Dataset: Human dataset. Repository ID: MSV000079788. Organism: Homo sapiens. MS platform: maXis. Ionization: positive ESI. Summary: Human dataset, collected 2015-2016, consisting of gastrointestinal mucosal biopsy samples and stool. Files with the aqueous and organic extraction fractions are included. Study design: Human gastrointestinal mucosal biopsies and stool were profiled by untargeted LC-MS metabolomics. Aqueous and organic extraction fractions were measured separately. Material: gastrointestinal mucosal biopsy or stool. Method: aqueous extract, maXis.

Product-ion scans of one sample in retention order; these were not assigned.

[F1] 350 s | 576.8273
102.065 [39]; 124.078 [33]; 133.083 [100]; 134.087 [4]; 144.074 [37]; 146.090 [21]; 152.055 [7]; 155.095 [13]; 160.042 [6]; 166.087 [17]; 168.103 [8]; 174.069 [4]; 177.109 [62]; 178.112 [6]; 182.055 [6]; 188.099 [9]; 196.080 [4]; 199.088 [4]; 204.068 [5]; 210.111 [5]; 221.134 [12]; 265.158 [4]; 393.201 [4]; 437.226 [7]; 463.242 [4]; 481.252 [7]; 525.276 [5]; 569.303 [5]

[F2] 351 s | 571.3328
102.065 [43]; 111.070 [6]; 113.058 [4]; 117.089 [4]; 124.078 [46]; 131.068 [4]; 133.083 [100]; 134.086 [7]; 144.073 [25]; 146.091 [25]; 155.096 [16]; 159.098 [4]; 160.043 [5]; 166.086 [16]; 168.104 [10]; 175.092 [7]; 177.109 [74]; 178.112 [10]; 188.098 [8]; 199.090 [4]; 221.133 [14]; 349.176 [5]; 393.199 [6]; 419.214 [4]; 437.227 [6]; 481.252 [6]; 525.275 [6]; 569.303 [5]

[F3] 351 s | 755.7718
102.065 [25]; 111.070 [3]; 113.058 [4]; 115.073 [5]; 117.088 [5]; 124.078 [39]; 129.098 [7]; 131.069 [5]; 133.083 [100]; 134.087 [6]; 136.072 [3]; 144.075 [12]; 146.090 [30]; 155.096 [22]; 161.113 [4]; 166.086 [10]; 168.103 [9]; 175.092 [8]; 177.108 [56]; 178.110 [3]; 188.101 [3]; 190.114 [5]; 199.121 [5]; 221.133 [13]; 222.135 [3]; 232.124 [3]; 265.160 [3]; 481.248 [3]

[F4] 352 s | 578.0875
89.058 [2]; 102.065 [47]; 111.070 [4]; 113.057 [3]; 115.073 [4]; 117.089 [3]; 124.078 [37]; 131.065 [5]; 133.083 [100]; 134.086 [7]; 144.074 [10]; 146.091 [23]; 152.055 [2]; 155.096 [17]; 159.099 [3]; 160.043 [2]; 166.086 [6]; 168.103 [6]; 175.092 [3]; 177.108 [56]; 178.112 [4]; 188.098 [3]; 199.121 [3]; 210.112 [3]; 221.134 [8]; 393.199 [2]; 481.248 [3]; 525.274 [2]

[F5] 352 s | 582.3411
102.066 [47]; 111.071 [6]; 117.089 [6]; 124.078 [41]; 131.065 [6]; 133.083 [100]; 134.086 [6]; 144.074 [23]; 146.090 [29]; 152.056 [4]; 155.095 [18]; 166.086 [15]; 168.103 [11]; 175.092 [5]; 177.108 [66]; 178.110 [7]; 188.098 [8]; 190.116 [6]; 199.121 [6]; 210.111 [6]; 221.133 [16]; 305.150 [4]; 349.176 [5]; 393.201 [8]; 437.227 [9]; 481.251 [8]; 525.278 [6]; 569.304 [7]

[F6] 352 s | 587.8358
102.065 [44]; 111.071 [4]; 117.089 [5]; 124.078 [37]; 131.066 [5]; 133.083 [100]; 134.087 [7]; 137.061 [3]; 144.074 [17]; 146.090 [27]; 155.096 [19]; 159.098 [4]; 166.086 [9]; 168.103 [7]; 175.092 [5]; 177.108 [61]; 178.112 [5]; 188.098 [7]; 190.115 [4]; 199.120 [4]; 210.112 [3]; 221.134 [12]; 232.122 [4]; 265.158 [3]; 393.199 [3]; 437.227 [4]; 481.249 [5]; 525.278 [4]

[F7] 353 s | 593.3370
102.065 [37]; 117.089 [7]; 124.078 [37]; 131.064 [7]; 133.083 [100]; 138.030 [5]; 144.074 [21]; 146.091 [27]; 155.095 [11]; 160.041 [6]; 166.086 [18]; 168.103 [9]; 175.091 [5]; 177.109 [68]; 178.112 [4]; 188.098 [10]; 199.120 [6]; 210.112 [4]; 221.133 [17]; 232.125 [4]; 243.115 [5]; 265.158 [4]; 349.176 [5]; 393.201 [6]; 437.225 [6]; 481.251 [7]; 525.276 [5]; 569.302 [5]

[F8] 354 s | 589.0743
102.062 [47]; 111.066 [4]; 113.052 [4]; 117.083 [4]; 120.072 [3]; 124.074 [36]; 131.062 [3]; 133.079 [100]; 134.081 [6]; 138.025 [2]; 144.069 [7]; 146.085 [23]; 155.090 [15]; 159.092 [3]; 160.036 [2]; 166.080 [4]; 168.097 [6]; 174.063 [2]; 175.085 [7]; 177.102 [43]; 178.106 [3]; 188.091 [2]; 190.109 [3]; 196.076 [2]; 199.112 [2]; 221.126 [9]; 464.191 [3]; 525.254 [2]

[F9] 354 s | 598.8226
102.062 [39]; 111.067 [3]; 113.053 [3]; 115.069 [2]; 117.084 [3]; 124.074 [38]; 131.062 [5]; 133.079 [100]; 134.081 [6]; 144.069 [13]; 146.085 [20]; 155.090 [14]; 159.093 [2]; 166.081 [9]; 168.097 [5]; 174.062 [2]; 175.085 [4]; 177.102 [47]; 178.106 [4]; 188.092 [5]; 190.110 [3]; 199.114 [5]; 210.104 [3]; 221.126 [9]; 265.150 [2]; 437.211 [3]; 525.259 [3]; 569.281 [2]

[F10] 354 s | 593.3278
102.062 [54]; 115.069 [4]; 117.084 [4]; 124.074 [40]; 131.062 [6]; 133.079 [100]; 134.080 [5]; 138.023 [7]; 144.068 [29]; 146.085 [39]; 155.090 [11]; 159.091 [4]; 166.080 [9]; 168.097 [6]; 174.063 [5]; 175.086 [4]; 177.102 [64]; 178.104 [6]; 182.049 [4]; 188.093 [11]; 190.109 [4]; 199.114 [4]; 210.106 [5]; 221.126 [13]; 349.167 [4]; 437.210 [5]; 481.236 [6]; 525.255 [9]

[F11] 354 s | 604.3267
102.062 [43]; 113.053 [4]; 117.084 [5]; 124.074 [35]; 131.062 [7]; 133.079 [100]; 134.082 [5]; 144.069 [23]; 146.085 [21]; 155.090 [16]; 166.081 [14]; 168.096 [9]; 175.085 [5]; 177.102 [58]; 178.106 [4]; 188.092 [10]; 190.108 [4]; 199.114 [4]; 210.103 [5]; 221.126 [13]; 232.117 [4]; 265.149 [4]; 349.163 [5]; 393.186 [5]; 437.212 [5]; 481.235 [6]; 525.258 [4]; 569.282 [5]

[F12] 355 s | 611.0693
102.060 [43]; 111.064 [4]; 113.050 [4]; 117.082 [5]; 124.071 [37]; 131.059 [6]; 133.076 [100]; 134.079 [6]; 138.022 [3]; 144.065 [16]; 146.082 [24]; 155.086 [15]; 159.089 [5]; 166.076 [9]; 168.093 [10]; 174.059 [3]; 175.081 [7]; 177.098 [47]; 178.100 [4]; 188.088 [6]; 199.109 [4]; 210.099 [4]; 221.121 [11]; 232.111 [3]; 265.143 [4]; 437.199 [3]; 481.222 [3]; 569.268 [3]

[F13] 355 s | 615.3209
102.059 [47]; 117.082 [6]; 124.071 [37]; 131.058 [5]; 133.075 [100]; 134.078 [5]; 137.051 [5]; 144.065 [31]; 146.082 [27]; 155.086 [18]; 160.032 [5]; 166.077 [26]; 168.094 [8]; 175.080 [7]; 177.098 [68]; 178.101 [7]; 182.045 [4]; 188.087 [11]; 190.105 [5]; 199.110 [6]; 221.120 [21]; 349.155 [6]; 393.177 [7]; 437.199 [6]; 481.225 [8]; 525.245 [6]; 569.267 [5]; 613.290 [5]

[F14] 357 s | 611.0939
102.063 [54]; 111.067 [7]; 113.055 [5]; 117.087 [4]; 120.075 [2]; 124.075 [32]; 131.063 [4]; 133.080 [100]; 134.084 [6]; 144.071 [6]; 146.087 [19]; 152.052 [3]; 155.092 [20]; 159.095 [2]; 166.084 [5]; 168.099 [8]; 174.065 [3]; 175.090 [6]; 177.104 [50]; 178.107 [5]; 188.096 [3]; 190.111 [2]; 196.079 [2]; 199.117 [4]; 221.128 [10]; 232.119 [3]; 309.169 [2]; 393.191 [3]

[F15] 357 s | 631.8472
102.063 [42]; 113.055 [4]; 115.070 [3]; 117.086 [4]; 124.075 [27]; 131.063 [6]; 133.080 [100]; 134.083 [5]; 144.070 [15]; 146.088 [22]; 152.052 [3]; 155.092 [15]; 159.094 [3]; 166.082 [13]; 168.100 [9]; 175.088 [4]; 177.104 [51]; 178.107 [5]; 188.095 [6]; 190.111 [4]; 199.116 [4]; 210.107 [5]; 221.129 [11]; 232.118 [3]; 393.192 [3]; 437.217 [3]; 525.263 [3]; 569.290 [3]

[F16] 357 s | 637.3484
102.063 [30]; 117.086 [5]; 124.075 [30]; 131.063 [5]; 133.080 [100]; 134.083 [7]; 144.070 [23]; 146.087 [24]; 155.092 [16]; 166.083 [17]; 168.099 [8]; 175.087 [5]; 177.104 [61]; 178.108 [4]; 188.094 [9]; 190.111 [4]; 199.086 [3]; 199.115 [5]; 210.106 [4]; 221.129 [13]; 232.119 [4]; 265.153 [4]; 349.167 [4]; 393.192 [6]; 437.215 [5]; 481.242 [4]; 569.288 [4]; 613.313 [4]

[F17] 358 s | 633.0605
89.050 [2]; 102.056 [51]; 111.060 [4]; 113.047 [4]; 115.063 [2]; 117.078 [7]; 124.066 [46]; 131.054 [5]; 133.071 [100]; 134.074 [8]; 137.048 [2]; 138.016 [2]; 144.060 [7]; 146.077 [25]; 155.081 [17]; 159.082 [4]; 160.027 [2]; 166.071 [5]; 168.086 [9]; 175.075 [6]; 177.091 [48]; 178.095 [4]; 188.083 [3]; 190.097 [2]; 199.101 [3]; 219.095 [2]; 221.113 [9]; 265.135 [2]

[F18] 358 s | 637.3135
102.056 [42]; 111.061 [4]; 117.077 [3]; 124.066 [40]; 131.054 [6]; 133.071 [100]; 134.073 [6]; 144.060 [24]; 146.077 [29]; 155.080 [17]; 159.083 [4]; 166.071 [16]; 168.087 [11]; 175.076 [6]; 177.092 [59]; 178.096 [6]; 188.080 [10]; 190.098 [5]; 199.102 [4]; 210.091 [6]; 221.113 [22]; 349.142 [4]; 393.162 [6]; 437.184 [6]; 481.207 [6]; 525.225 [5]; 569.247 [3]; 613.270 [4]

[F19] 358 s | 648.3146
102.056 [33]; 113.047 [4]; 117.077 [5]; 124.066 [29]; 131.054 [6]; 133.071 [100]; 134.074 [6]; 138.017 [5]; 144.060 [29]; 146.076 [27]; 155.081 [17]; 166.071 [20]; 168.087 [12]; 175.074 [5]; 177.092 [72]; 178.095 [7]; 188.081 [10]; 190.098 [4]; 199.102 [4]; 210.092 [6]; 221.113 [13]; 265.134 [4]; 349.145 [4]; 393.164 [4]; 437.185 [6]; 481.209 [5]; 525.226 [5]; 569.249 [4]

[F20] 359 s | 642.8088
89.049 [1]; 102.056 [48]; 111.060 [5]; 113.047 [4]; 115.061 [3]; 117.078 [4]; 124.066 [36]; 131.055 [5]; 133.071 [100]; 134.074 [6]; 144.060 [6]; 146.077 [23]; 155.081 [18]; 159.083 [3]; 166.070 [5]; 168.088 [6]; 175.076 [4]; 177.092 [47]; 178.096 [4]; 188.081 [2]; 190.098 [3]; 199.071 [1]; 199.102 [4]; 219.097 [2]; 221.112 [10]; 265.133 [3]; 283.143 [2]; 437.186 [1]

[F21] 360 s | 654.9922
102.044 [46]; 111.047 [4]; 113.034 [3]; 115.047 [3]; 117.064 [5]; 124.051 [38]; 131.039 [7]; 133.055 [100]; 134.058 [5]; 137.030 [2]; 144.043 [9]; 146.059 [27]; 155.062 [16]; 157.049 [2]; 159.064 [3]; 166.050 [7]; 168.067 [8]; 175.055 [5]; 177.071 [56]; 178.073 [6]; 188.058 [4]; 190.075 [2]; 199.078 [4]; 210.065 [2]; 219.071 [2]; 221.086 [10]; 265.103 [2]; 393.114 [2]

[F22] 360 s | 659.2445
102.043 [33]; 117.063 [4]; 124.052 [39]; 131.039 [6]; 133.055 [100]; 134.058 [7]; 144.043 [25]; 146.059 [31]; 155.062 [16]; 166.051 [13]; 168.067 [11]; 175.055 [6]; 177.071 [61]; 178.074 [6]; 188.059 [7]; 190.075 [7]; 199.078 [6]; 210.067 [4]; 221.086 [15]; 265.102 [4]; 309.119 [3]; 393.116 [5]; 437.131 [4]; 481.149 [4]; 525.164 [3]; 569.179 [4]; 613.195 [3]; 657.211 [3]

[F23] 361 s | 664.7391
89.038 [2]; 102.044 [51]; 111.047 [4]; 113.033 [3]; 115.049 [2]; 117.064 [5]; 124.052 [44]; 131.038 [5]; 133.055 [100]; 134.058 [7]; 144.042 [8]; 146.059 [26]; 152.023 [2]; 155.062 [19]; 159.064 [3]; 166.050 [7]; 168.068 [7]; 175.055 [6]; 177.071 [67]; 178.073 [5]; 188.058 [4]; 190.074 [3]; 199.077 [5]; 221.086 [12]; 265.103 [3]; 437.130 [2]; 481.150 [2]; 525.162 [2]

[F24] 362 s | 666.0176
89.041 [2]; 102.047 [50]; 111.050 [4]; 113.036 [4]; 115.052 [2]; 117.066 [8]; 124.055 [46]; 125.058 [2]; 131.043 [5]; 133.059 [100]; 134.062 [5]; 142.063 [1]; 144.048 [4]; 146.064 [28]; 155.067 [21]; 159.068 [4]; 161.083 [2]; 166.056 [3]; 168.073 [8]; 175.059 [5]; 177.076 [47]; 178.078 [4]; 188.065 [2]; 190.080 [3]; 199.084 [5]; 219.078 [2]; 221.093 [9]; 265.110 [1]

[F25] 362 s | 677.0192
102.047 [48]; 111.050 [4]; 113.037 [3]; 115.052 [2]; 117.067 [4]; 124.055 [46]; 131.043 [7]; 133.059 [100]; 134.062 [5]; 137.035 [2]; 144.048 [5]; 146.064 [28]; 155.067 [19]; 157.053 [1]; 159.069 [4]; 161.083 [1]; 166.055 [4]; 168.072 [9]; 175.060 [7]; 177.076 [60]; 178.079 [5]; 188.063 [2]; 190.081 [2]; 199.084 [5]; 219.077 [3]; 221.093 [9]; 222.097 [2]; 265.111 [3]

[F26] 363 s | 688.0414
89.044 [1]; 102.049 [46]; 111.053 [5]; 113.039 [3]; 115.054 [4]; 117.070 [7]; 124.058 [43]; 131.046 [6]; 133.062 [100]; 134.065 [6]; 144.050 [4]; 146.067 [26]; 155.071 [21]; 159.072 [4]; 161.087 [2]; 166.059 [2]; 168.076 [9]; 175.064 [7]; 177.080 [50]; 178.083 [5]; 188.068 [1]; 190.085 [2]; 199.089 [6]; 219.081 [1]; 221.098 [7]; 265.116 [3]; 309.134 [2]; 371.159 [2]

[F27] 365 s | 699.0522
102.050 [47]; 111.054 [4]; 113.040 [4]; 115.055 [2]; 117.071 [7]; 124.059 [42]; 131.047 [6]; 133.063 [100]; 134.066 [6]; 144.052 [2]; 146.068 [25]; 155.072 [20]; 157.059 [1]; 159.073 [4]; 166.060 [2]; 168.077 [9]; 175.065 [6]; 177.082 [48]; 178.085 [4]; 188.069 [1]; 190.086 [3]; 199.091 [5]; 210.079 [1]; 219.085 [2]; 221.100 [9]; 265.119 [2]; 309.135 [2]; 371.163 [1]

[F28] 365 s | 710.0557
89.044 [1]; 102.050 [45]; 111.053 [4]; 113.040 [4]; 115.055 [3]; 117.071 [5]; 124.059 [44]; 131.047 [5]; 133.063 [100]; 134.066 [6]; 144.051 [4]; 146.068 [28]; 155.072 [23]; 157.058 [1]; 159.074 [3]; 166.060 [2]; 168.078 [7]; 175.066 [5]; 177.081 [61]; 178.084 [4]; 188.070 [2]; 190.086 [3]; 199.090 [5]; 219.085 [2]; 221.099 [9]; 243.108 [1]; 265.118 [3]; 309.138 [2]

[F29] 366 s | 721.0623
102.050 [44]; 111.053 [3]; 113.040 [3]; 115.055 [3]; 117.071 [5]; 124.059 [38]; 131.048 [5]; 133.063 [100]; 134.066 [6]; 137.039 [1]; 144.052 [3]; 146.068 [28]; 155.072 [20]; 157.058 [1]; 159.074 [3]; 161.089 [2]; 166.061 [2]; 168.077 [7]; 175.066 [5]; 177.082 [53]; 178.084 [3]; 190.087 [3]; 199.090 [6]; 212.095 [1]; 219.085 [1]; 221.100 [9]; 265.118 [3]; 309.137 [1]

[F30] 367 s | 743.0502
89.041 [1]; 102.047 [42]; 111.051 [4]; 113.037 [4]; 115.052 [3]; 117.068 [6]; 124.056 [40]; 131.043 [7]; 133.060 [100]; 134.062 [7]; 144.048 [3]; 146.064 [30]; 155.068 [24]; 157.054 [1]; 159.069 [3]; 161.085 [2]; 166.056 [3]; 168.073 [9]; 175.060 [7]; 177.077 [60]; 178.079 [4]; 188.065 [2]; 190.081 [4]; 199.085 [7]; 219.078 [2]; 221.094 [13]; 265.110 [3]; 309.127 [2]
